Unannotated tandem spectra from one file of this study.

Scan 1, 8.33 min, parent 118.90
118.93 100
118.90 15
101.92 10

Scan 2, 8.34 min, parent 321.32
321.31 100
303.30 15
69.07 14
83.09 14
97.10 13
95.09 11
81.07 10
109.10 7
111.12 6
57.07 5
67.05 5
135.12 5
123.12 4
71.09 4
121.10 4
149.13 3
55.05 3
137.13 2
85.10 2
93.07 2
125.13 2

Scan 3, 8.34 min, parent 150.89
118.90 100
150.89 37

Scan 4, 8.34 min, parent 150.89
150.89 100

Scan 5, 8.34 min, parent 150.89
118.90 100
150.89 38

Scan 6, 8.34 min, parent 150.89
118.90 100
150.89 37

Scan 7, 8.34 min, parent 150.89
118.90 100
150.89 38

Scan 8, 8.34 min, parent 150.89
118.90 100
150.89 38

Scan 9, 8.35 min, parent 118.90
115.92 100
116.93 53
99.93 16
112.99 13
116.92 11
100.93 11
113.93 5

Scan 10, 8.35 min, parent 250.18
110.02 100
144.98 36
101.07 27
182.99 24
111.02 24
98.51 22
146.98 17
154.99 15
205.02 14
136.02 14
172.96 14
107.97 13
88.08 11
139.99 10
89.51 10
250.18 10
171.15 10
112.02 9
213.98 8
110.52 8
80.95 8
237.66 8
116.11 7
139.00 6
102.09 6
109.02 6
163.99 6
199.98 5
184.99 5
170.10 5
114.09 5
223.99 5
141.98 4
187.13 4

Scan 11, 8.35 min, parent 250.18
250.18 100

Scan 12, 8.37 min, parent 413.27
413.27 100

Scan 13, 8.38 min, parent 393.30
393.30 100

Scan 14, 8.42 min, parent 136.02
136.02 100

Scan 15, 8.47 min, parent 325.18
325.18 100
304.98 22
324.99 13
280.98 3

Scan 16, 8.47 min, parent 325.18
325.18 100
304.98 20
324.99 11

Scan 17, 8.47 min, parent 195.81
195.81 100
193.82 7

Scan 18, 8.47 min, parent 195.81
195.81 100
160.84 94

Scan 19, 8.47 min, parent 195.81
195.81 100
160.84 90

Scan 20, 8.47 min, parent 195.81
195.81 100
160.84 89
103.92 6

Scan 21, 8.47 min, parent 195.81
195.81 100
160.84 95

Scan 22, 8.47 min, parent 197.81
197.81 100
162.84 68
160.84 26
61.99 5
103.98 4

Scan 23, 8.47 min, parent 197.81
197.81 100
162.84 65
61.99 46
103.98 29
160.84 24
112.99 17
151.91 4
101.98 4
69.00 4
153.90 4

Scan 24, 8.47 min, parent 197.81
197.81 100
61.99 62
162.84 61
103.98 42
112.99 24
160.84 22
113.93 9
101.98 5
69.00 5

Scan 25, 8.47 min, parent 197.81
197.81 100
162.84 66
61.99 28
160.84 26
103.98 23
112.99 13

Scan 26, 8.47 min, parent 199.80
199.81 100
162.84 43
164.84 39
115.92 31
199.85 9
114.93 4
199.93 3

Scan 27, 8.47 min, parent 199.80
199.81 100
162.84 43
164.84 39
115.92 22
199.85 12
61.99 9
114.93 3

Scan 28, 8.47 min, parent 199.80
115.92 100
199.80 42
162.84 18
164.84 17
199.85 9
199.93 9
114.93 9
182.93 6

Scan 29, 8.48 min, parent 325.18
325.18 100
304.98 24
324.99 15
280.98 3

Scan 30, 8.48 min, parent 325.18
325.18 100
304.98 19
324.99 10

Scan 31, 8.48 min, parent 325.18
325.18 100

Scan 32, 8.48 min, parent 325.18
325.18 100
304.98 23
324.99 13
280.98 3

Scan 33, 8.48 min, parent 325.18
325.18 100
304.98 19
324.99 10

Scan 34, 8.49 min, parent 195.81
195.81 100
160.84 85

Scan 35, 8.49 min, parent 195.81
195.81 100
160.84 97

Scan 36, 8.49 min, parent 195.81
195.81 100
160.84 81

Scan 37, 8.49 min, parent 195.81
195.81 100
160.84 86

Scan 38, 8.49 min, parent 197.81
197.81 100
195.81 80
193.82 5

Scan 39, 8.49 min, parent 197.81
197.81 100
162.84 71
160.84 27
61.99 8
103.98 4

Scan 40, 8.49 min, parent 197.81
197.81 100
162.84 59
61.99 35
103.98 24
160.84 22
112.99 14
101.98 3
69.00 3
151.91 3
153.90 3
